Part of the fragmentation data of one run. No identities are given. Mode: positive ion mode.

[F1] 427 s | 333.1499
| ProductMz | Abundance % |
| :-: | :-: |
| 95.084 | 14 |
| 105.033 | 7 |
| 107.965 | 12 |
| 110.972 | 7 |
| 141.092 | 7 |
| 149.057 | 21 |
| 149.095 | 7 |
| 150.063 | 7 |
| 161.134 | 9 |
| 165.011 | 10 |
| 171.117 | 7 |
| 177.159 | 8 |
| 192.006 | 7 |
| 241.254 | 10 |
| 264.181 | 7 |
| 289.291 | 7 |
| 313.272 | 12 |
| 333.146 | 100 |

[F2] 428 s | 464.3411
| ProductMz | Abundance % |
| :-: | :-: |
| 99.043 | 5 |
| 129.061 | 4 |
| 135.118 | 4 |
| 141.112 | 5 |
| 155.101 | 5 |
| 167.036 | 4 |
| 184.098 | 4 |
| 196.086 | 6 |
| 207.104 | 5 |
| 207.176 | 5 |
| 222.144 | 4 |
| 275.243 | 4 |
| 359.226 | 4 |
| 365.269 | 4 |
| 403.248 | 4 |
| 442.126 | 4 |
| 461.309 | 5 |
| 464.335 | 100 |

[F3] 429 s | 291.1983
| ProductMz | Abundance % |
| :-: | :-: |
| 103.055 | 10 |
| 105.068 | 4 |
| 118.041 | 21 |
| 133.065 | 28 |
| 161.060 | 100 |
| 162.063 | 9 |
| 179.071 | 36 |
| 180.073 | 6 |
| 257.110 | 3 |

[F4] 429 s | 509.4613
| ProductMz | Abundance % |
| :-: | :-: |
| 95.086 | 17 |
| 107.082 | 15 |
| 109.102 | 20 |
| 123.117 | 16 |
| 135.117 | 13 |
| 143.106 | 16 |
| 157.121 | 14 |
| 171.139 | 15 |
| 219.209 | 31 |
| 237.222 | 100 |
| 238.222 | 27 |
| 255.232 | 67 |
| 263.203 | 16 |
| 455.293 | 15 |
| 473.435 | 27 |
| 474.439 | 16 |
| 491.441 | 20 |
| 507.331 | 15 |

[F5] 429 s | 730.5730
| ProductMz | Abundance % |
| :-: | :-: |
| 102.070 | 6 |
| 115.114 | 21 |
| 173.153 | 32 |
| 176.154 | 6 |
| 177.112 | 7 |
| 231.193 | 23 |
| 232.200 | 8 |
| 233.171 | 12 |
| 265.166 | 9 |
| 271.174 | 6 |
| 289.239 | 9 |
| 290.240 | 7 |
| 307.197 | 7 |
| 311.120 | 6 |
| 529.811 | 6 |
| 713.537 | 18 |
| 714.537 | 6 |
| 730.569 | 100 |

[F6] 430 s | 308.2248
| ProductMz | Abundance % |
| :-: | :-: |
| 103.053 | 3 |
| 118.040 | 6 |
| 133.065 | 13 |
| 135.044 | 30 |
| 146.072 | 4 |
| 161.060 | 98 |
| 161.096 | 25 |
| 162.063 | 7 |
| 177.054 | 6 |
| 179.070 | 100 |
| 180.074 | 13 |
| 203.108 | 4 |

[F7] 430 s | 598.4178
| ProductMz | Abundance % |
| :-: | :-: |
| 133.065 | 33 |
| 161.060 | 100 |
| 162.062 | 14 |
| 179.070 | 75 |
| 180.070 | 13 |
| 191.033 | 4 |
| 198.039 | 4 |
| 217.016 | 6 |
| 235.022 | 5 |
| 253.040 | 4 |
| 254.104 | 7 |
| 291.195 | 47 |
| 292.198 | 10 |
| 310.169 | 13 |
| 313.178 | 46 |
| 455.262 | 4 |
| 507.207 | 4 |
| 525.215 | 4 |

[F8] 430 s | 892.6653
| ProductMz | Abundance % |
| :-: | :-: |
| 117.090 | 7 |
| 149.100 | 7 |
| 158.969 | 8 |
| 161.059 | 13 |
| 197.117 | 7 |
| 241.133 | 7 |
| 266.162 | 8 |
| 293.179 | 7 |
| 327.167 | 8 |
| 385.132 | 8 |
| 403.141 | 9 |
| 545.744 | 7 |
| 584.191 | 7 |
| 601.337 | 7 |
| 639.483 | 7 |
| 861.805 | 7 |
| 875.631 | 8 |
| 892.652 | 100 |

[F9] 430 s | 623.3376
| ProductMz | Abundance % |
| :-: | :-: |
| 217.018 | 6 |
| 219.206 | 5 |
| 275.147 | 6 |
| 281.247 | 24 |
| 295.192 | 7 |
| 313.177 | 100 |
| 314.179 | 18 |
| 331.151 | 5 |
| 331.215 | 8 |
| 333.149 | 10 |
| 333.280 | 6 |
| 335.253 | 7 |
| 337.109 | 9 |
| 353.273 | 6 |
| 547.299 | 6 |
| 607.437 | 6 |
| 620.413 | 5 |
| 621.419 | 6 |

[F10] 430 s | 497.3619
| ProductMz | Abundance % |
| :-: | :-: |
| 110.065 | 7 |
| 123.079 | 7 |
| 135.118 | 8 |
| 219.220 | 7 |
| 222.167 | 7 |
| 231.146 | 7 |
| 243.175 | 6 |
| 243.230 | 8 |
| 330.196 | 6 |
| 350.263 | 9 |
| 350.755 | 6 |
| 351.266 | 10 |
| 359.267 | 7 |
| 371.273 | 6 |
| 451.370 | 18 |
| 479.345 | 7 |
| 495.345 | 25 |
| 497.357 | 100 |

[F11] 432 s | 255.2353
| ProductMz | Abundance % |
| :-: | :-: |
| 95.085 | 10 |
| 107.086 | 12 |
| 111.081 | 14 |
| 111.118 | 12 |
| 121.101 | 19 |
| 123.116 | 11 |
| 125.096 | 20 |
| 135.117 | 40 |
| 139.112 | 30 |
| 149.132 | 33 |
| 153.128 | 23 |
| 163.148 | 31 |
| 167.143 | 14 |
| 177.163 | 15 |
| 181.159 | 12 |
| 219.211 | 100 |
| 220.214 | 18 |
| 237.222 | 35 |

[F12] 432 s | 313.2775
| ProductMz | Abundance % |
| :-: | :-: |
| 91.054 | 4 |
| 92.025 | 4 |
| 105.033 | 3 |
| 105.067 | 4 |
| 118.078 | 6 |
| 135.044 | 38 |
| 136.048 | 5 |
| 146.070 | 13 |
| 161.096 | 46 |
| 162.101 | 4 |
| 177.055 | 8 |
| 255.099 | 4 |
| 271.224 | 3 |
| 311.164 | 100 |
| 313.274 | 45 |

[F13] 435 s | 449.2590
| ProductMz | Abundance % |
| :-: | :-: |
| 133.089 | 3 |
| 141.107 | 3 |
| 179.106 | 3 |
| 203.184 | 5 |
| 207.165 | 3 |
| 213.085 | 4 |
| 238.163 | 3 |
| 239.150 | 3 |
| 281.248 | 3 |
| 285.244 | 4 |
| 369.296 | 100 |
| 370.300 | 20 |
| 411.323 | 4 |
| 447.220 | 3 |
| 449.264 | 10 |

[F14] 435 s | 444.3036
| ProductMz | Abundance % |
| :-: | :-: |
| 133.086 | 10 |
| 149.025 | 5 |
| 151.096 | 15 |
| 188.129 | 11 |
| 199.056 | 4 |
| 206.131 | 8 |
| 217.085 | 4 |
| 255.228 | 6 |
| 270.111 | 4 |
| 271.241 | 4 |
| 285.279 | 6 |
| 311.257 | 4 |
| 347.315 | 100 |
| 348.317 | 25 |
| 349.322 | 5 |
| 364.338 | 6 |
| 442.304 | 10 |
| 442.357 | 14 |

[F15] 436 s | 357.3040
| ProductMz | Abundance % |
| :-: | :-: |
| 105.032 | 8 |
| 107.086 | 7 |
| 111.117 | 7 |
| 121.100 | 14 |
| 123.112 | 7 |
| 125.135 | 8 |
| 135.117 | 11 |
| 149.134 | 9 |
| 153.125 | 9 |
| 163.075 | 46 |
| 191.178 | 7 |
| 247.242 | 38 |
| 265.251 | 75 |
| 266.254 | 22 |
| 283.264 | 14 |
| 339.288 | 63 |
| 340.290 | 20 |
| 355.260 | 100 |

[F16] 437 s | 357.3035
| ProductMz | Abundance % |
| :-: | :-: |
| 105.035 | 14 |
| 107.086 | 4 |
| 115.049 | 5 |
| 121.101 | 9 |
| 128.060 | 5 |
| 135.119 | 9 |
| 151.149 | 5 |
| 163.077 | 19 |
| 228.143 | 5 |
| 231.174 | 5 |
| 247.242 | 16 |
| 248.243 | 5 |
| 265.253 | 32 |
| 266.254 | 7 |
| 339.291 | 26 |
| 340.290 | 11 |
| 355.260 | 100 |
| 357.300 | 5 |

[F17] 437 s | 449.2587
| ProductMz | Abundance % |
| :-: | :-: |
| 102.093 | 5 |
| 109.106 | 5 |
| 129.086 | 5 |
| 137.133 | 5 |
| 147.121 | 5 |
| 149.127 | 5 |
| 169.089 | 5 |
| 185.078 | 7 |
| 197.008 | 5 |
| 238.139 | 5 |
| 239.154 | 6 |
| 289.209 | 5 |
| 337.213 | 7 |
| 368.303 | 6 |
| 369.297 | 100 |
| 370.302 | 27 |
| 371.303 | 13 |
| 407.334 | 7 |

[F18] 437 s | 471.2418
| ProductMz | Abundance % |
| :-: | :-: |
| 93.071 | 5 |
| 103.076 | 5 |
| 111.075 | 5 |
| 113.110 | 5 |
| 133.063 | 5 |
| 149.061 | 5 |
| 177.106 | 5 |
| 187.109 | 5 |
| 190.110 | 6 |
| 203.184 | 6 |
| 210.149 | 5 |
| 222.084 | 6 |
| 237.160 | 6 |
| 277.152 | 9 |
| 291.187 | 5 |
| 299.197 | 7 |
| 435.209 | 5 |
| 471.236 | 100 |

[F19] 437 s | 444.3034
| ProductMz | Abundance % |
| :-: | :-: |
| 99.037 | 10 |
| 151.096 | 39 |
| 188.128 | 23 |
| 206.139 | 10 |
| 208.176 | 9 |
| 249.199 | 10 |
| 285.277 | 12 |
| 299.245 | 10 |
| 331.705 | 10 |
| 347.316 | 100 |
| 348.315 | 29 |
| 355.255 | 10 |
| 384.192 | 58 |
| 399.285 | 10 |
| 409.290 | 13 |
| 411.316 | 9 |
| 413.298 | 16 |
| 414.317 | 14 |

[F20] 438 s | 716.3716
| ProductMz | Abundance % |
| :-: | :-: |
| 102.067 | 5 |
| 105.033 | 20 |
| 123.043 | 6 |
| 177.091 | 100 |
| 178.094 | 20 |
| 183.103 | 6 |
| 221.139 | 5 |
| 339.291 | 7 |
| 353.265 | 8 |
| 355.259 | 23 |
| 356.267 | 6 |
| 377.196 | 50 |
| 378.198 | 9 |
| 505.243 | 7 |
| 577.301 | 22 |
| 699.325 | 5 |
| 714.497 | 6 |
| 716.364 | 28 |

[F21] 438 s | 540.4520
| ProductMz | Abundance % |
| :-: | :-: |
| 117.094 | 5 |
| 133.087 | 17 |
| 177.112 | 12 |
| 221.138 | 7 |
| 241.252 | 7 |
| 283.180 | 4 |
| 284.267 | 5 |
| 285.279 | 16 |
| 327.201 | 22 |
| 328.195 | 7 |
| 329.304 | 9 |
| 330.315 | 4 |
| 413.320 | 9 |
| 457.345 | 5 |
| 523.418 | 100 |
| 524.423 | 26 |
| 525.423 | 7 |
| 540.446 | 72 |

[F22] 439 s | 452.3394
| ProductMz | Abundance % |
| :-: | :-: |
| 107.088 | 27 |
| 109.062 | 26 |
| 125.092 | 24 |
| 133.086 | 40 |
| 146.109 | 25 |
| 155.072 | 25 |
| 181.113 | 29 |
| 197.123 | 24 |
| 206.145 | 33 |
| 239.150 | 88 |
| 261.190 | 33 |
| 369.303 | 27 |
| 433.212 | 32 |
| 435.367 | 100 |
| 436.371 | 31 |
| 449.292 | 46 |
| 449.750 | 25 |
| 450.268 | 33 |

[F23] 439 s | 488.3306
| ProductMz | Abundance % |
| :-: | :-: |
| 161.127 | 4 |
| 195.122 | 13 |
| 218.122 | 3 |
| 285.281 | 5 |
| 327.294 | 3 |
| 391.341 | 100 |
| 392.343 | 30 |
| 393.348 | 5 |
| 408.366 | 8 |
| 485.344 | 8 |
| 486.344 | 8 |

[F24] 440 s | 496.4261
| ProductMz | Abundance % |
| :-: | :-: |
| 111.117 | 3 |
| 133.086 | 27 |
| 177.112 | 21 |
| 221.141 | 5 |
| 265.165 | 3 |
| 283.176 | 27 |
| 284.178 | 5 |
| 285.279 | 19 |
| 286.284 | 5 |
| 329.306 | 8 |
| 413.324 | 40 |
| 414.327 | 28 |
| 415.332 | 12 |
| 465.327 | 3 |
| 479.394 | 100 |
| 480.396 | 35 |
| 481.401 | 11 |
| 496.421 | 33 |

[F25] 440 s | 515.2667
| ProductMz | Abundance % |
| :-: | :-: |
| 142.939 | 4 |
| 211.116 | 4 |
| 283.260 | 5 |
| 284.274 | 6 |
| 307.263 | 8 |
| 329.218 | 4 |
| 337.184 | 5 |
| 347.256 | 5 |
| 368.761 | 4 |
| 376.279 | 5 |
| 377.730 | 4 |
| 391.363 | 4 |
| 397.270 | 19 |
| 398.271 | 12 |
| 436.395 | 9 |
| 455.310 | 7 |
| 513.356 | 44 |
| 515.261 | 100 |

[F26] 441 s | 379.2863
| ProductMz | Abundance % |
| :-: | :-: |
| 91.051 | 3 |
| 108.091 | 4 |
| 173.133 | 5 |
| 195.065 | 4 |
| 204.084 | 14 |
| 232.073 | 8 |
| 233.075 | 5 |
| 250.086 | 15 |
| 251.088 | 8 |
| 280.109 | 3 |
| 285.274 | 3 |
| 297.117 | 4 |
| 318.286 | 4 |
| 323.332 | 3 |
| 333.238 | 3 |
| 376.770 | 7 |
| 377.274 | 5 |
| 379.282 | 100 |

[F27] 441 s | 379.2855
| ProductMz | Abundance % |
| :-: | :-: |
| 107.086 | 3 |
| 119.082 | 4 |
| 154.998 | 3 |
| 173.128 | 4 |
| 177.069 | 4 |
| 185.014 | 4 |
| 204.081 | 8 |
| 215.007 | 4 |
| 232.076 | 4 |
| 245.200 | 4 |
| 247.244 | 4 |
| 250.086 | 16 |
| 280.092 | 3 |
| 339.301 | 4 |
| 345.263 | 4 |
| 376.773 | 12 |
| 377.338 | 3 |
| 379.282 | 100 |

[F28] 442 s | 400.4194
| ProductMz | Abundance % |
| :-: | :-: |
| 93.075 | 7 |
| 95.090 | 6 |
| 159.061 | 8 |
| 197.098 | 7 |
| 244.153 | 6 |
| 265.213 | 7 |
| 283.258 | 9 |
| 353.390 | 6 |
| 363.261 | 6 |
| 364.399 | 9 |
| 365.390 | 6 |
| 366.398 | 7 |
| 382.404 | 80 |
| 382.777 | 6 |
| 383.402 | 35 |
| 384.411 | 12 |
| 397.261 | 9 |
| 400.414 | 100 |

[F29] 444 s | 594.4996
| ProductMz | Abundance % |
| :-: | :-: |
| 101.057 | 7 |
| 131.066 | 7 |
| 145.122 | 100 |
| 146.126 | 23 |
| 147.130 | 10 |
| 207.134 | 9 |
| 217.178 | 18 |
| 282.216 | 8 |
| 289.239 | 28 |
| 290.245 | 10 |
| 293.686 | 8 |
| 361.292 | 15 |
| 410.703 | 8 |
| 433.350 | 9 |
| 457.351 | 9 |
| 562.366 | 8 |
| 577.467 | 19 |
| 594.492 | 9 |

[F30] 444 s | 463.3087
| ProductMz | Abundance % |
| :-: | :-: |
| 99.967 | 4 |
| 111.075 | 3 |
| 125.092 | 5 |
| 145.100 | 4 |
| 153.050 | 6 |
| 155.107 | 6 |
| 171.137 | 3 |
| 193.068 | 3 |
| 200.098 | 4 |
| 210.253 | 3 |
| 266.220 | 4 |
| 283.152 | 4 |
| 291.197 | 4 |
| 331.219 | 4 |
| 370.309 | 4 |
| 435.163 | 4 |
| 461.323 | 7 |
| 463.302 | 100 |

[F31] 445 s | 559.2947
| ProductMz | Abundance % |
| :-: | :-: |
| 124.089 | 2 |
| 142.939 | 4 |
| 151.032 | 2 |
| 263.132 | 2 |
| 355.272 | 3 |
| 383.236 | 2 |
| 391.275 | 2 |
| 411.300 | 3 |
| 423.285 | 2 |
| 439.332 | 2 |
| 455.331 | 2 |
| 479.329 | 2 |
| 480.397 | 2 |
| 480.422 | 3 |
| 522.346 | 2 |
| 556.378 | 2 |
| 557.395 | 2 |
| 559.287 | 100 |

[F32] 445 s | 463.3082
| ProductMz | Abundance % |
| :-: | :-: |
| 95.086 | 6 |
| 106.050 | 5 |
| 109.108 | 5 |
| 131.004 | 5 |
| 131.086 | 5 |
| 135.116 | 5 |
| 141.123 | 5 |
| 142.117 | 5 |
| 153.053 | 5 |
| 163.151 | 5 |
| 183.216 | 5 |
| 192.961 | 5 |
| 221.131 | 5 |
| 281.252 | 5 |
| 284.247 | 5 |
| 330.301 | 6 |
| 461.325 | 13 |
| 463.302 | 100 |

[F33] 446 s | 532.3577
| ProductMz | Abundance % |
| :-: | :-: |
| 131.082 | 8 |
| 177.113 | 10 |
| 227.169 | 8 |
| 239.147 | 18 |
| 287.194 | 13 |
| 327.226 | 8 |
| 371.258 | 12 |
| 389.266 | 10 |
| 397.274 | 11 |
| 406.748 | 8 |
| 435.368 | 100 |
| 436.372 | 45 |
| 437.373 | 9 |
| 452.396 | 71 |
| 453.400 | 10 |
| 454.315 | 10 |
| 529.347 | 15 |
| 530.357 | 16 |

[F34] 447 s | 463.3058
| ProductMz | Abundance % |
| :-: | :-: |
| 113.020 | 3 |
| 140.896 | 3 |
| 143.088 | 4 |
| 143.109 | 4 |
| 146.911 | 3 |
| 173.096 | 3 |
| 195.118 | 3 |
| 212.134 | 3 |
| 213.064 | 3 |
| 216.134 | 4 |
| 230.189 | 4 |
| 246.142 | 3 |
| 334.152 | 5 |
| 334.248 | 3 |
| 335.168 | 4 |
| 352.179 | 3 |
| 380.172 | 3 |
| 463.304 | 100 |

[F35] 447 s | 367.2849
| ProductMz | Abundance % |
| :-: | :-: |
| 199.003 | 6 |
| 209.084 | 5 |
| 219.026 | 4 |
| 235.130 | 5 |
| 243.064 | 5 |
| 245.067 | 5 |
| 263.203 | 4 |
| 270.007 | 4 |
| 277.202 | 5 |
| 281.228 | 5 |
| 303.138 | 5 |
| 320.201 | 4 |
| 323.161 | 5 |
| 325.171 | 7 |
| 343.169 | 8 |
| 345.170 | 9 |
| 365.139 | 64 |
| 367.282 | 100 |

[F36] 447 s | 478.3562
| ProductMz | Abundance % |
| :-: | :-: |
| 109.104 | 5 |
| 121.103 | 5 |
| 153.135 | 5 |
| 189.160 | 5 |
| 203.184 | 5 |
| 213.175 | 6 |
| 225.165 | 5 |
| 229.192 | 5 |
| 269.233 | 5 |
| 283.266 | 5 |
| 335.674 | 5 |
| 385.222 | 6 |
| 441.361 | 5 |
| 445.233 | 5 |
| 465.391 | 6 |
| 475.334 | 7 |
| 476.380 | 7 |
| 478.349 | 100 |

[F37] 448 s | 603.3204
| ProductMz | Abundance % |
| :-: | :-: |
| 113.066 | 3 |
| 142.939 | 8 |
| 178.112 | 3 |
| 222.030 | 3 |
| 243.115 | 3 |
| 309.278 | 3 |
| 319.199 | 5 |
| 325.209 | 6 |
| 326.155 | 3 |
| 334.160 | 6 |
| 435.303 | 4 |
| 483.367 | 13 |
| 499.355 | 5 |
| 523.356 | 3 |
| 524.460 | 3 |
| 601.345 | 3 |
| 601.480 | 4 |
| 603.314 | 100 |

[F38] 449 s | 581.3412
| ProductMz | Abundance % |
| :-: | :-: |
| 109.104 | 7 |
| 115.053 | 5 |
| 125.090 | 4 |
| 177.112 | 5 |
| 191.104 | 5 |
| 195.101 | 5 |
| 210.120 | 4 |
| 294.689 | 5 |
| 309.277 | 8 |
| 390.891 | 5 |
| 481.413 | 7 |
| 497.427 | 6 |
| 498.427 | 5 |
| 501.376 | 100 |
| 502.377 | 39 |
| 503.380 | 8 |
| 557.267 | 5 |
| 576.365 | 4 |

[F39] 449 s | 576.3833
| ProductMz | Abundance % |
| :-: | :-: |
| 135.044 | 13 |
| 164.146 | 7 |
| 177.110 | 8 |
| 199.104 | 8 |
| 255.156 | 7 |
| 272.764 | 8 |
| 283.173 | 13 |
| 299.727 | 8 |
| 309.273 | 15 |
| 317.167 | 11 |
| 420.781 | 7 |
| 479.394 | 60 |
| 480.401 | 11 |
| 496.421 | 100 |
| 497.430 | 15 |
| 498.441 | 13 |
| 501.376 | 15 |
| 576.378 | 8 |

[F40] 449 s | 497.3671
| ProductMz | Abundance % |
| :-: | :-: |
| 125.137 | 33 |
| 160.910 | 33 |
| 199.124 | 35 |
| 201.115 | 35 |
| 214.107 | 33 |
| 251.243 | 35 |
| 256.228 | 37 |
| 283.175 | 46 |
| 328.241 | 35 |
| 397.087 | 40 |
| 439.298 | 35 |
| 455.316 | 49 |
| 465.332 | 51 |
| 479.392 | 57 |
| 480.368 | 43 |
| 481.358 | 60 |
| 495.340 | 100 |
| 495.437 | 40 |

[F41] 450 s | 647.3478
| ProductMz | Abundance % |
| :-: | :-: |
| 131.007 | 3 |
| 133.082 | 3 |
| 141.111 | 3 |
| 142.934 | 6 |
| 193.049 | 3 |
| 195.063 | 3 |
| 221.079 | 3 |
| 243.117 | 4 |
| 265.104 | 3 |
| 307.204 | 4 |
| 392.280 | 3 |
| 479.346 | 3 |
| 499.366 | 4 |
| 527.394 | 26 |
| 528.394 | 6 |
| 567.380 | 3 |
| 645.444 | 5 |
| 647.341 | 100 |

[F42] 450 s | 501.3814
| ProductMz | Abundance % |
| :-: | :-: |
| 103.037 | 8 |
| 133.104 | 8 |
| 145.102 | 8 |
| 147.118 | 9 |
| 175.116 | 9 |
| 193.160 | 10 |
| 203.102 | 8 |
| 205.187 | 9 |
| 209.052 | 8 |
| 265.255 | 8 |
| 278.952 | 10 |
| 337.224 | 8 |
| 374.241 | 14 |
| 468.325 | 8 |
| 480.341 | 8 |
| 498.365 | 47 |
| 499.369 | 30 |
| 501.375 | 100 |

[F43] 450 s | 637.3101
| ProductMz | Abundance % |
| :-: | :-: |
| 91.053 | 5 |
| 141.070 | 7 |
| 147.114 | 6 |
| 239.044 | 6 |
| 243.144 | 4 |
| 337.025 | 27 |
| 338.028 | 9 |
| 343.224 | 5 |
| 393.075 | 6 |
| 469.130 | 4 |
| 501.371 | 6 |
| 561.360 | 4 |
| 581.238 | 18 |
| 582.242 | 9 |
| 634.419 | 5 |
| 635.403 | 7 |
| 635.436 | 6 |
| 637.308 | 100 |

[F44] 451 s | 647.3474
| ProductMz | Abundance % |
| :-: | :-: |
| 141.114 | 1 |
| 142.939 | 3 |
| 195.060 | 1 |
| 239.086 | 3 |
| 240.091 | 1 |
| 243.117 | 1 |
| 265.098 | 2 |
| 265.162 | 1 |
| 283.111 | 2 |
| 303.220 | 1 |
| 451.129 | 1 |
| 523.371 | 1 |
| 527.392 | 11 |
| 528.393 | 4 |
| 543.384 | 2 |
| 568.474 | 2 |
| 609.428 | 1 |
| 647.341 | 100 |

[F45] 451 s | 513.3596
| ProductMz | Abundance % |
| :-: | :-: |
| 103.053 | 7 |
| 105.035 | 8 |
| 183.101 | 10 |
| 239.239 | 8 |
| 261.178 | 10 |
| 271.256 | 9 |
| 309.276 | 27 |
| 313.210 | 9 |
| 354.247 | 8 |
| 371.256 | 19 |
| 397.269 | 24 |
| 398.282 | 12 |
| 411.288 | 11 |
| 439.281 | 8 |
| 455.321 | 17 |
| 510.341 | 8 |
| 511.345 | 36 |
| 513.353 | 100 |

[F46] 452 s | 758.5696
| ProductMz | Abundance % |
| :-: | :-: |
| 131.072 | 7 |
| 166.003 | 7 |
| 221.139 | 13 |
| 239.161 | 7 |
| 283.263 | 100 |
| 284.261 | 13 |
| 339.191 | 8 |
| 485.351 | 9 |
| 511.187 | 7 |
| 651.316 | 8 |
| 678.495 | 7 |
| 739.471 | 7 |
| 754.529 | 14 |
| 755.077 | 8 |
| 755.426 | 17 |
| 755.523 | 13 |
| 756.527 | 29 |
| 758.560 | 79 |

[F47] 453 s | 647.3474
| ProductMz | Abundance % |
| :-: | :-: |
| 133.083 | 5 |
| 141.114 | 10 |
| 142.940 | 12 |
| 195.065 | 6 |
| 237.070 | 6 |
| 243.119 | 6 |
| 259.881 | 5 |
| 287.157 | 6 |
| 331.173 | 4 |
| 405.250 | 4 |
| 527.388 | 28 |
| 528.389 | 7 |
| 567.430 | 9 |
| 568.446 | 4 |
| 608.418 | 4 |
| 626.431 | 4 |
| 645.416 | 9 |
| 647.341 | 100 |

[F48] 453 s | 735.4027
| ProductMz | Abundance % |
| :-: | :-: |
| 115.112 | 4 |
| 117.091 | 5 |
| 142.937 | 5 |
| 159.142 | 3 |
| 173.159 | 5 |
| 175.132 | 3 |
| 193.049 | 3 |
| 441.382 | 3 |
| 571.426 | 3 |
| 615.447 | 31 |
| 616.446 | 17 |
| 617.442 | 3 |
| 633.454 | 9 |
| 634.459 | 8 |
| 635.451 | 8 |
| 655.439 | 3 |
| 724.518 | 3 |
| 735.393 | 100 |

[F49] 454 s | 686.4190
| ProductMz | Abundance % |
| :-: | :-: |
| 131.091 | 7 |
| 133.093 | 5 |
| 197.128 | 5 |
| 265.107 | 5 |
| 340.826 | 6 |
| 347.249 | 6 |
| 405.238 | 5 |
| 527.393 | 6 |
| 546.427 | 6 |
| 571.417 | 21 |
| 589.429 | 100 |
| 590.430 | 56 |
| 591.447 | 9 |
| 605.398 | 9 |
| 669.511 | 8 |
| 670.524 | 5 |
| 680.971 | 6 |
| 681.968 | 5 |

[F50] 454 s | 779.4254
| ProductMz | Abundance % |
| :-: | :-: |
| 134.092 | 4 |
| 173.122 | 5 |
| 176.149 | 7 |
| 178.065 | 4 |
| 377.726 | 5 |
| 599.046 | 4 |
| 659.470 | 34 |
| 660.474 | 19 |
| 661.473 | 7 |
| 677.482 | 8 |
| 678.478 | 16 |
| 679.482 | 13 |
| 681.482 | 6 |
| 691.364 | 5 |
| 692.377 | 4 |
| 728.714 | 4 |
| 758.230 | 4 |
| 779.418 | 100 |

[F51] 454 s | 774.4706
| ProductMz | Abundance % |
| :-: | :-: |
| 137.104 | 4 |
| 173.156 | 5 |
| 175.095 | 4 |
| 190.118 | 4 |
| 215.150 | 4 |
| 240.091 | 4 |
| 277.222 | 5 |
| 309.127 | 6 |
| 360.198 | 5 |
| 453.269 | 5 |
| 659.466 | 5 |
| 672.520 | 5 |
| 674.527 | 5 |
| 677.480 | 100 |
| 678.486 | 49 |
| 679.486 | 13 |
| 680.490 | 5 |
| 693.445 | 5 |

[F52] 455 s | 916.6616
| ProductMz | Abundance % |
| :-: | :-: |
| 236.962 | 19 |
| 247.927 | 19 |
| 250.916 | 27 |
| 309.278 | 94 |
| 310.282 | 18 |
| 321.929 | 37 |
| 341.933 | 20 |
| 342.920 | 24 |
| 411.949 | 17 |
| 433.948 | 28 |
| 451.956 | 19 |
| 453.953 | 25 |
| 545.958 | 31 |
| 565.965 | 41 |
| 677.978 | 100 |
| 789.989 | 70 |
| 790.992 | 22 |
| 916.654 | 71 |

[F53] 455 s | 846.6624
| ProductMz | Abundance % |
| :-: | :-: |
| 117.091 | 49 |
| 161.102 | 43 |
| 173.154 | 100 |
| 174.162 | 49 |
| 231.195 | 65 |
| 233.176 | 40 |
| 289.169 | 33 |
| 289.232 | 54 |
| 340.389 | 54 |
| 347.278 | 42 |
| 463.339 | 31 |
| 721.509 | 60 |
| 765.528 | 75 |
| 807.991 | 35 |
| 829.628 | 32 |
| 830.651 | 52 |
| 844.485 | 43 |
| 844.564 | 42 |

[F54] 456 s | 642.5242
| ProductMz | Abundance % |
| :-: | :-: |
| 101.093 | 16 |
| 116.080 | 13 |
| 133.089 | 17 |
| 141.116 | 17 |
| 157.104 | 15 |
| 199.126 | 16 |
| 211.234 | 14 |
| 277.099 | 14 |
| 287.171 | 14 |
| 327.169 | 16 |
| 327.205 | 14 |
| 345.200 | 18 |
| 524.816 | 15 |
| 575.483 | 17 |
| 625.489 | 100 |
| 626.484 | 22 |
| 636.949 | 31 |
| 640.425 | 17 |

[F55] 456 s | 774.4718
| ProductMz | Abundance % |
| :-: | :-: |
| 171.080 | 3 |
| 230.153 | 3 |
| 408.277 | 3 |
| 466.357 | 4 |
| 659.465 | 14 |
| 673.536 | 6 |
| 674.523 | 4 |
| 677.480 | 100 |
| 678.483 | 41 |
| 679.489 | 15 |
| 680.474 | 4 |
| 694.449 | 6 |
| 741.538 | 3 |
| 771.608 | 4 |

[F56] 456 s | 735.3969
| ProductMz | Abundance % |
| :-: | :-: |
| 105.071 | 11 |
| 173.154 | 17 |
| 175.132 | 17 |
| 233.179 | 19 |
| 244.964 | 11 |
| 287.166 | 12 |
| 385.329 | 12 |
| 407.282 | 17 |
| 615.440 | 39 |
| 616.456 | 28 |
| 634.444 | 12 |
| 635.466 | 18 |
| 636.455 | 18 |
| 669.396 | 11 |
| 701.389 | 11 |
| 731.981 | 12 |
| 733.446 | 22 |
| 735.391 | 100 |

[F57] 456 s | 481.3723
| ProductMz | Abundance % |
| :-: | :-: |
| 105.071 | 27 |
| 142.939 | 30 |
| 180.792 | 31 |
| 191.134 | 33 |
| 209.162 | 31 |
| 224.211 | 28 |
| 235.215 | 27 |
| 265.154 | 27 |
| 339.286 | 27 |
| 395.274 | 33 |
| 434.160 | 35 |
| 441.228 | 100 |
| 442.215 | 44 |
| 463.372 | 47 |
| 466.378 | 28 |
| 478.321 | 47 |
| 478.366 | 44 |
| 479.330 | 98 |

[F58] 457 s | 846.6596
| ProductMz | Abundance % |
| :-: | :-: |
| 95.086 | 3 |
| 173.152 | 7 |
| 174.154 | 3 |
| 231.196 | 8 |
| 232.201 | 3 |
| 289.238 | 3 |
| 295.190 | 4 |
| 313.202 | 7 |
| 330.001 | 3 |
| 331.212 | 11 |
| 466.355 | 5 |
| 485.252 | 3 |
| 551.433 | 10 |
| 552.431 | 5 |
| 600.463 | 3 |
| 808.007 | 5 |
| 829.623 | 6 |
| 846.651 | 100 |

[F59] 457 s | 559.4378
| ProductMz | Abundance % |
| :-: | :-: |
| 95.049 | 6 |
| 121.100 | 10 |
| 124.049 | 6 |
| 137.134 | 6 |
| 139.076 | 8 |
| 141.113 | 8 |
| 209.113 | 10 |
| 221.146 | 7 |
| 259.168 | 6 |
| 284.230 | 8 |
| 301.212 | 42 |
| 302.218 | 9 |
| 322.189 | 9 |
| 419.246 | 7 |
| 523.459 | 8 |
| 556.380 | 8 |
| 557.383 | 12 |
| 559.433 | 100 |

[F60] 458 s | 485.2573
| ProductMz | Abundance % |
| :-: | :-: |
| 107.086 | 3 |
| 137.057 | 2 |
| 142.938 | 3 |
| 161.129 | 2 |
| 230.147 | 3 |
| 231.122 | 4 |
| 313.277 | 5 |
| 351.207 | 3 |
| 441.224 | 14 |
| 442.228 | 12 |
| 442.293 | 3 |
| 451.333 | 3 |
| 476.275 | 3 |
| 482.323 | 3 |
| 482.367 | 11 |
| 482.459 | 3 |
| 483.355 | 7 |
| 485.251 | 100 |

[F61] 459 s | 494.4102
| ProductMz | Abundance % |
| :-: | :-: |
| 107.084 | 8 |
| 125.099 | 5 |
| 143.106 | 11 |
| 147.117 | 7 |
| 149.136 | 4 |
| 187.145 | 8 |
| 229.198 | 6 |
| 247.205 | 5 |
| 283.264 | 100 |
| 284.267 | 24 |
| 285.264 | 8 |
| 439.358 | 5 |
| 457.358 | 4 |
| 477.377 | 20 |
| 478.384 | 10 |
| 479.386 | 6 |
| 491.332 | 6 |
| 492.366 | 9 |

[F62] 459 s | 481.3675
| ProductMz | Abundance % |
| :-: | :-: |
| 120.082 | 5 |
| 153.115 | 5 |
| 187.096 | 10 |
| 195.135 | 5 |
| 201.174 | 6 |
| 219.173 | 6 |
| 237.216 | 5 |
| 263.174 | 5 |
| 283.263 | 9 |
| 380.292 | 5 |
| 383.289 | 5 |
| 398.189 | 6 |
| 398.963 | 5 |
| 443.342 | 6 |
| 461.351 | 5 |
| 463.325 | 8 |
| 479.347 | 18 |
| 481.366 | 100 |

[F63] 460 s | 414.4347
| ProductMz | Abundance % |
| :-: | :-: |
| 107.069 | 6 |
| 117.092 | 4 |
| 175.133 | 3 |
| 187.026 | 6 |
| 224.154 | 2 |
| 233.172 | 2 |
| 317.306 | 16 |
| 318.309 | 3 |
| 361.384 | 3 |
| 378.404 | 6 |
| 380.405 | 2 |
| 396.419 | 66 |
| 397.422 | 17 |
| 398.426 | 3 |
| 411.309 | 9 |
| 412.314 | 10 |
| 412.371 | 3 |
| 414.430 | 100 |

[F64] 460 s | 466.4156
| ProductMz | Abundance % |
| :-: | :-: |
| 95.086 | 10 |
| 127.151 | 11 |
| 133.087 | 17 |
| 177.107 | 9 |
| 178.115 | 9 |
| 239.148 | 45 |
| 240.148 | 17 |
| 297.254 | 9 |
| 299.299 | 23 |
| 308.205 | 9 |
| 343.326 | 20 |
| 361.199 | 10 |
| 438.738 | 9 |
| 441.302 | 8 |
| 449.384 | 100 |
| 450.383 | 25 |
| 451.392 | 16 |
| 463.309 | 11 |

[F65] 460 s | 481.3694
| ProductMz | Abundance % |
| :-: | :-: |
| 187.099 | 7 |
| 189.004 | 6 |
| 193.088 | 8 |
| 195.137 | 7 |
| 199.163 | 7 |
| 205.204 | 7 |
| 209.110 | 7 |
| 259.250 | 8 |
| 272.249 | 6 |
| 274.228 | 7 |
| 349.254 | 6 |
| 409.335 | 6 |
| 433.142 | 6 |
| 465.321 | 7 |
| 478.334 | 9 |
| 479.234 | 10 |
| 479.353 | 14 |
| 481.366 | 100 |

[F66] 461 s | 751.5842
| ProductMz | Abundance % |
| :-: | :-: |
| 113.058 | 22 |
| 115.111 | 100 |
| 117.091 | 54 |
| 145.126 | 22 |
| 164.116 | 23 |
| 167.109 | 23 |
| 173.154 | 45 |
| 217.179 | 30 |
| 233.178 | 57 |
| 357.306 | 25 |
| 365.138 | 24 |
| 371.236 | 28 |
| 441.219 | 23 |
| 473.351 | 23 |
| 473.719 | 29 |
| 506.259 | 26 |
| 745.609 | 27 |
| 749.529 | 25 |

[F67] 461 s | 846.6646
| ProductMz | Abundance % |
| :-: | :-: |
| 112.087 | 3 |
| 115.112 | 11 |
| 173.152 | 21 |
| 222.058 | 4 |
| 231.197 | 10 |
| 233.176 | 3 |
| 257.920 | 3 |
| 289.244 | 5 |
| 291.221 | 5 |
| 405.321 | 4 |
| 462.223 | 4 |
| 463.369 | 5 |
| 474.186 | 3 |
| 487.303 | 3 |
| 582.415 | 3 |
| 830.614 | 6 |
| 830.651 | 6 |
| 846.653 | 100 |

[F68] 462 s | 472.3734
| ProductMz | Abundance % |
| :-: | :-: |
| 109.063 | 49 |
| 111.046 | 51 |
| 129.053 | 41 |
| 133.097 | 41 |
| 141.109 | 49 |
| 147.044 | 41 |
| 159.034 | 43 |
| 161.096 | 43 |
| 171.124 | 41 |
| 188.128 | 100 |
| 202.159 | 71 |
| 211.130 | 47 |
| 215.148 | 43 |
| 229.195 | 43 |
| 249.180 | 43 |
| 269.230 | 47 |
| 426.346 | 45 |
| 441.363 | 63 |

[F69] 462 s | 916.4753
| ProductMz | Abundance % |
| :-: | :-: |
| 177.088 | 30 |
| 229.921 | 21 |
| 247.935 | 24 |
| 248.908 | 25 |
| 283.259 | 25 |
| 321.928 | 26 |
| 341.940 | 27 |
| 359.949 | 19 |
| 433.941 | 23 |
| 453.953 | 28 |
| 565.969 | 35 |
| 577.312 | 21 |
| 657.964 | 21 |
| 677.978 | 91 |
| 678.974 | 20 |
| 769.990 | 29 |
| 789.986 | 100 |
| 916.469 | 27 |

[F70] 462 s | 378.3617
| ProductMz | Abundance % |
| :-: | :-: |
| 97.103 | 5 |
| 109.100 | 4 |
| 133.085 | 13 |
| 133.961 | 5 |
| 151.096 | 100 |
| 152.100 | 7 |
| 153.054 | 5 |
| 165.129 | 5 |
| 185.016 | 7 |
| 192.933 | 5 |
| 203.181 | 5 |
| 250.084 | 8 |
| 252.035 | 5 |
| 256.275 | 5 |
| 299.289 | 14 |
| 339.183 | 5 |
| 361.330 | 52 |
| 362.333 | 8 |

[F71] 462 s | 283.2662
| ProductMz | Abundance % |
| :-: | :-: |
| 97.064 | 33 |
| 97.102 | 27 |
| 121.101 | 71 |
| 123.119 | 33 |
| 140.041 | 34 |
| 140.121 | 30 |
| 149.132 | 44 |
| 153.068 | 30 |
| 154.168 | 30 |
| 156.890 | 31 |
| 163.147 | 51 |
| 167.141 | 30 |
| 181.166 | 46 |
| 182.160 | 56 |
| 192.185 | 29 |
| 195.163 | 36 |
| 247.242 | 100 |
| 259.119 | 36 |

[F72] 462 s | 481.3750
| ProductMz | Abundance % |
| :-: | :-: |
| 125.063 | 30 |
| 133.088 | 26 |
| 191.101 | 28 |
| 207.128 | 37 |
| 219.214 | 24 |
| 225.042 | 24 |
| 256.231 | 26 |
| 359.199 | 26 |
| 397.192 | 24 |
| 397.291 | 35 |
| 398.328 | 27 |
| 413.335 | 26 |
| 418.724 | 24 |
| 446.782 | 24 |
| 448.372 | 26 |
| 464.380 | 29 |
| 479.252 | 40 |
| 479.341 | 100 |

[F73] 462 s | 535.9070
| ProductMz | Abundance % |
| :-: | :-: |
| 124.080 | 10 |
| 133.084 | 14 |
| 134.092 | 10 |
| 181.121 | 11 |
| 188.095 | 11 |
| 221.134 | 11 |
| 283.225 | 16 |
| 283.268 | 11 |
| 311.265 | 13 |
| 327.226 | 20 |
| 371.107 | 15 |
| 417.239 | 11 |
| 526.883 | 26 |
| 527.389 | 19 |
| 527.883 | 13 |
| 529.370 | 33 |
| 529.855 | 14 |
| 535.899 | 100 |

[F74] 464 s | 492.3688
| ProductMz | Abundance % |
| :-: | :-: |
| 93.071 | 2 |
| 97.099 | 3 |
| 107.084 | 4 |
| 123.081 | 3 |
| 135.117 | 4 |
| 136.119 | 2 |
| 139.112 | 4 |
| 161.129 | 2 |
| 188.101 | 2 |
| 193.161 | 4 |
| 194.075 | 2 |
| 340.225 | 4 |
| 363.227 | 3 |
| 438.371 | 2 |
| 439.360 | 3 |
| 463.814 | 3 |
| 489.353 | 5 |
| 492.364 | 100 |

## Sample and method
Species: Homo sapiens
Acquired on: maXis
Study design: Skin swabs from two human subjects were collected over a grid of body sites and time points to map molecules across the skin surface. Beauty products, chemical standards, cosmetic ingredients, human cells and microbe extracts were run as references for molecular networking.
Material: skin swab
Dataset: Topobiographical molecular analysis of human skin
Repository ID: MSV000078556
